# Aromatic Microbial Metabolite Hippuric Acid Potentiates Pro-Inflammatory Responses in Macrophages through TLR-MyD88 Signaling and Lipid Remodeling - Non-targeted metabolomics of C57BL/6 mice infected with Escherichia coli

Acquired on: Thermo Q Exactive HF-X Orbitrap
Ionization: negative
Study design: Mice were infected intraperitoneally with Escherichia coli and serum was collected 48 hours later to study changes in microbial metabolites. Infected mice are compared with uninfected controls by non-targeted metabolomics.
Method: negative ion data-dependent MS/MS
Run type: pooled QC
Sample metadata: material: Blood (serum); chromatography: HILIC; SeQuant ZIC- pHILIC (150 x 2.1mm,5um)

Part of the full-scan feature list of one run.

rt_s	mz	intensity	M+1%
89	279.2261	2.1e6	-
89	144.1110	7.2e5	-
89	568.2688	5.0e5	-
89	282.2459	4.0e5	-
90	619.2900	3.0e6	37
90	255.2170	3.7e5	-
91	820.5711	9.6e5	63
91	363.2180	6.6e5	-
91	309.2074	5.7e5	-
91	301.0235	5.4e5	-
91	229.1446	4.3e5	-
92	361.2023	1.2e6	28
92	159.1026	1.1e6	-
92	544.2689	5.7e5	-
92	457.3329	4.8e5	-
92	207.1028	4.4e5	-
92	595.2899	4.4e5	-
92	361.2387	3.8e5	-
93	512.2692	5.6e6	-
93	321.0440	5.4e6	-
93	299.0265	3.9e6	-
93	847.5925	1.0e6	-
93	242.1765	7.5e5	-
93	870.5889	7.4e5	-
93	154.1000	7.1e5	-
93	697.4827	6.7e5	-
93	129.0556	2.0e6	-
93	285.2072	1.5e6	18
93	205.1599	5.2e5	-
94	358.9935	6.0e5	-
95	101.0608	4.6e6	-
95	389.2700	7.0e5	-
96	322.0474	8.6e5	-
98	337.0391	5.6e5	-
98	871.5922	3.8e5	-
98	107.0502	6.4e5	-
99	281.2413	1.9e6	-
99	301.0060	5.6e5	-
100	129.0921	3.4e6	8
101	101.0607	4.7e6	5
101	87.0451	3.6e6	-
101	188.0104	1.8e6	-
101	189.0029	1.0e6	-
101	763.5622	5.5e5	-
102	142.0999	1.9e6	-
102	153.0193	1.5e6	-
102	94.0379	6.1e5	-
102	113.0607	5.6e5	-
102	485.2662	4.0e5	-
103	182.0459	1.1e6	-
103	183.1027	5.6e5	-
104	517.2838	6.8e5	-
104	142.6015	4.0e5	-
104	78.9590	2.8e6	-
104	169.0870	6.5e5	-
104	186.1136	5.8e5	-
105	405.2650	2.7e6	-
105	171.1027	1.1e6	-
105	608.3585	4.1e5	-
106	91.0221	6.2e6	-
106	107.9232	1.5e6	-
106	141.0921	1.3e6	-
106	607.3462	1.0e6	-
106	498.2634	9.5e5	28
106	185.0819	7.0e5	-
106	215.0927	4.0e5	-
107	481.2365	6.5e6	-
107	391.2858	5.6e6	24
107	480.3100	2.4e6	30
107	478.2943	2.2e6	27
107	507.2521	1.5e6	-
107	155.0714	9.1e5	-
107	99.0451	8.0e5	-
107	296.0995	7.9e5	-
107	512.2789	6.9e5	-
107	128.5725	4.6e5	-
107	241.1083	3.9e5	-
107	486.2754	3.8e5	-
107	128.5740	3.8e5	-
108	152.9958	2.6e6	-
108	406.2684	8.9e5	-
108	283.1914	8.2e5	-
108	447.2887	5.4e5	-
108	571.3455	5.2e5	-
108	87.0087	4.8e5	-
108	302.9851	4.8e5	-
108	211.0977	4.3e5	-
108	506.3257	4.0e5	-
108	115.0764	6.5e6	8
108	491.2980	5.5e5	-
108	199.0977	4.2e5	-
108	137.0242	4.2e5	-
109	112.9856	5.4e6	-
109	78.9590	5.0e6	-
109	522.3571	4.8e6	28
109	452.2787	3.8e6	25
109	516.2911	2.1e6	-
109	482.2397	1.6e6	-
109	496.2818	1.4e6	-
109	125.0009	1.3e6	-
109	508.2600	1.2e6	-
109	281.2412	1.2e6	-
109	423.2522	9.1e5	-
109	300.1816	6.9e5	-
109	378.2734	6.6e5	-
109	504.3104	6.6e5	-
109	544.3420	5.9e5	-
109	536.2791	5.8e5	-
109	540.3104	5.7e5	38
109	132.9001	4.0e5	-
110	461.2685	3.8e6	25
110	520.3415	3.4e6	27
110	152.9958	3.4e6	-
110	492.3102	3.4e6	27
110	606.3434	2.9e6	-
110	542.3260	2.6e6	35
110	483.2523	2.3e6	-
110	566.3260	2.3e6	41
110	602.3111	1.7e6	31
110	570.3421	1.4e6	-
110	345.2073	1.4e6	28
110	484.2598	1.2e6	46
110	494.2657	1.0e6	-
110	630.3314	8.6e5	-
110	157.0870	8.5e5	-
110	365.2334	7.0e5	-
110	568.3627	6.9e5	-
110	443.2573	4.9e5	-
110	421.2366	4.8e5	-
110	281.1760	4.3e5	-
110	108.3103	4.1e5	-
110	928.5716	3.9e5	-
111	225.0078	3.0e6	-
111	490.2945	1.8e6	-
111	508.3413	7.0e5	-
111	145.0830	5.3e5	-
111	109.0294	5.0e5	-
111	226.0074	4.9e5	-
111	178.5812	4.7e5	-
111	135.0921	4.7e5	-
111	145.0848	4.5e5	-
111	449.2678	4.4e5	-
111	203.0926	3.9e5	-
111	190.9822	3.8e5	-
111	377.2700	2.2e6	-
111	137.0008	6.9e5	-
111	207.0858	6.3e5	-
111	151.0165	5.6e5	-
111	254.1165	5.5e5	-
111	431.2204	5.2e5	-
111	267.1240	4.1e5	-
111	184.0978	3.7e5	-
112	91.0221	6.1e6	-
112	180.0194	3.0e6	9
112	163.0401	5.3e5	-
112	409.2206	4.5e5	-
112	497.2849	4.1e5	-
112	580.3534	4.0e5	-
112	395.2571	3.7e5	-
113	468.2498	4.5e6	25
113	488.2788	4.5e6	29
113	149.0607	2.2e6	-
113	540.3313	1.6e6	21
113	419.2573	1.5e6	27
113	492.2501	1.1e6	31
113	202.1086	1.1e6	-
113	139.0829	8.1e5	-
113	170.0823	7.3e5	-
113	139.0846	6.6e5	-
113	102.3102	6.0e5	-
113	520.3314	3.8e5	-
114	157.1234	6.1e6	-
114	206.0823	5.3e6	-
114	554.3109	2.3e6	34
114	455.2208	9.4e5	-
114	542.3113	7.8e5	-
114	236.0930	7.8e5	-
114	147.0663	5.3e5	-
114	102.3113	4.9e5	-
114	183.0333	4.2e5	-
114	181.0272	4.2e5	-
115	138.0196	4.0e6	-
115	139.0070	2.7e6	-
115	407.2209	2.0e6	22
115	204.0667	1.5e6	-
115	183.0668	1.1e6	-
115	550.3161	9.2e5	-
115	415.1979	9.2e5	-
115	564.3314	8.4e5	-
115	578.3112	7.9e5	-
115	85.0659	7.3e5	-
115	154.0873	6.9e5	-
115	144.0454	6.2e5	-
115	130.0872	6.1e5	-
115	309.1708	5.3e5	-
115	538.3161	5.0e5	-
115	395.2208	4.9e5	-
115	163.0166	4.3e5	-
115	108.4233	4.0e5	-
115	139.0764	3.9e5	-
